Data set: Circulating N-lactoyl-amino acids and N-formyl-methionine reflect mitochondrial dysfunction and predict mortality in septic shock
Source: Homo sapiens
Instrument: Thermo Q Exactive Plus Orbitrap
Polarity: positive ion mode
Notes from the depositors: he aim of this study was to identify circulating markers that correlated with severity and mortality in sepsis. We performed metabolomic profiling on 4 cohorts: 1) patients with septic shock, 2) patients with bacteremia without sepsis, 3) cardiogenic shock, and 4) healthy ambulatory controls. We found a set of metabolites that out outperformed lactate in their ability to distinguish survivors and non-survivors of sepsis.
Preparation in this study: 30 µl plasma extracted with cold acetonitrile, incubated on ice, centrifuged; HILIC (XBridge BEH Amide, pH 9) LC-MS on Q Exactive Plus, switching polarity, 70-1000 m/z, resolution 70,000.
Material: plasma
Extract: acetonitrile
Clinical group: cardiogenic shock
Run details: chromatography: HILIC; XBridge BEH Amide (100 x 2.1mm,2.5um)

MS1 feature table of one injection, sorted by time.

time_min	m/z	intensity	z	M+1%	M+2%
5.22	388.233	7.6e4	-	-	-
5.22	158.081	7.6e4	-	-	-
5.22	214.118	7.2e4	-	-	-
5.24	252.077	8.4e5	1	12	-
5.24	164.092	7.6e5	-	-	-
5.24	366.116	6.4e5	-	-	-
5.24	372.136	3.4e5	-	-	-
5.24	321.081	3.4e5	-	-	-
5.24	283.140	2.7e5	-	-	-
5.24	228.084	2.4e5	-	-	-
5.24	396.038	1.6e5	-	-	-
5.24	249.084	1.6e5	-	-	-
5.24	369.199	1.2e5	-	-	-
5.24	254.100	1.2e5	-	-	-
5.24	255.120	1.2e5	-	-	-
5.26	246.091	1.1e6	-	-	-
5.26	112.051	9.2e5	-	-	-
5.26	350.154	7.9e5	1	11	-
5.26	302.121	5.1e5	-	-	-
5.26	190.107	5.0e5	-	-	-
5.26	262.043	4.9e5	-	-	-
5.26	162.112	4.8e5	-	-	-
5.26	636.343	3.9e5	-	-	-
5.26	191.103	2.9e5	-	-	-
5.26	308.141	2.9e5	-	-	-
5.26	81.045	2.8e5	-	-	-
5.26	402.126	2.6e5	-	-	-
5.26	271.092	2.6e5	-	-	-
5.26	156.077	2.5e5	-	-	-
5.26	229.088	2.4e5	-	-	-
5.26	281.099	2.0e5	-	-	-
5.26	720.364	1.8e5	-	-	-
5.26	208.118	1.8e5	-	-	-
5.26	189.123	1.5e5	-	-	-
5.26	136.062	1.2e5	-	-	-
5.26	139.050	1.0e5	-	-	-
5.26	306.137	7.8e4	-	-	-
5.28	205.118	8.6e5	1	9	-
5.28	396.108	5.8e5	-	-	-
5.28	161.038	3.2e5	-	-	-
5.28	110.071	1.8e5	-	-	-
5.28	213.098	1.4e5	-	-	-
5.28	358.222	1.2e5	-	-	-
5.28	258.108	1.2e5	-	-	-
5.28	285.155	1.0e5	-	-	-
5.28	72.044	8.0e4	-	-	-
5.28	172.097	7.5e4	-	-	-
5.30	227.128	8.6e5	-	-	-
5.30	592.317	7.2e5	1	28	-
5.30	208.100	6.4e5	-	-	-
5.30	245.139	6.1e5	-	-	-
5.30	139.098	5.2e5	1	7	-
5.30	304.157	5.0e5	1	14	-
5.30	676.338	3.8e5	1	31	-
5.30	262.165	3.6e5	-	-	-
5.30	302.142	3.4e5	-	-	-
5.30	453.151	3.0e5	-	-	-
5.30	210.062	2.9e5	-	-	-
5.30	337.064	2.5e5	-	-	-
5.30	227.103	2.3e5	-	-	-
5.30	121.101	2.0e5	-	-	-
5.30	227.139	1.9e5	-	-	-
5.30	503.278	1.8e5	-	-	-
5.30	334.139	1.8e5	-	-	-
5.30	209.117	1.8e5	-	-	-
5.30	170.092	1.6e5	-	-	-
5.30	237.050	1.6e5	-	-	-
5.30	170.033	1.4e5	-	-	-
5.30	306.173	1.4e5	-	-	-
5.30	225.112	1.3e5	-	-	-
5.30	200.014	1.0e5	-	-	-
5.30	207.101	1.0e5	-	-	-
5.30	348.201	9.7e4	-	-	-
5.30	265.031	9.2e4	-	-	-
5.30	260.149	8.9e4	-	-	-
5.30	262.128	8.6e4	-	-	-
5.30	213.123	8.3e4	-	-	-
5.30	191.107	8.3e4	-	-	-
5.30	182.092	7.2e4	-	-	-
5.30	170.081	5.8e4	-	-	-
5.32	295.129	1.1e6	1	14	-
5.32	215.139	1.1e6	1	11	-
5.32	114.091	9.2e5	1	7	-
5.32	267.120	8.2e5	1	14	-
5.32	120.066	7.8e5	-	-	-
5.32	632.312	5.4e5	1	32	-
5.32	191.017	4.4e5	-	-	-
5.32	267.109	3.8e5	-	-	-
5.32	102.055	3.2e5	-	-	-
5.32	469.243	2.8e5	1	24	-
5.32	173.056	2.6e5	-	-	-
5.32	399.187	1.2e5	-	-	-
5.32	228.098	1.1e5	-	-	-
5.32	289.089	1.1e5	-	-	-
5.32	194.102	1.1e5	-	-	-
5.32	359.046	1.0e5	-	-	-
5.32	455.167	9.5e4	-	-	-
5.32	309.101	9.0e4	-	-	-
5.32	342.191	8.9e4	-	-	-
5.32	255.145	7.4e4	-	-	-
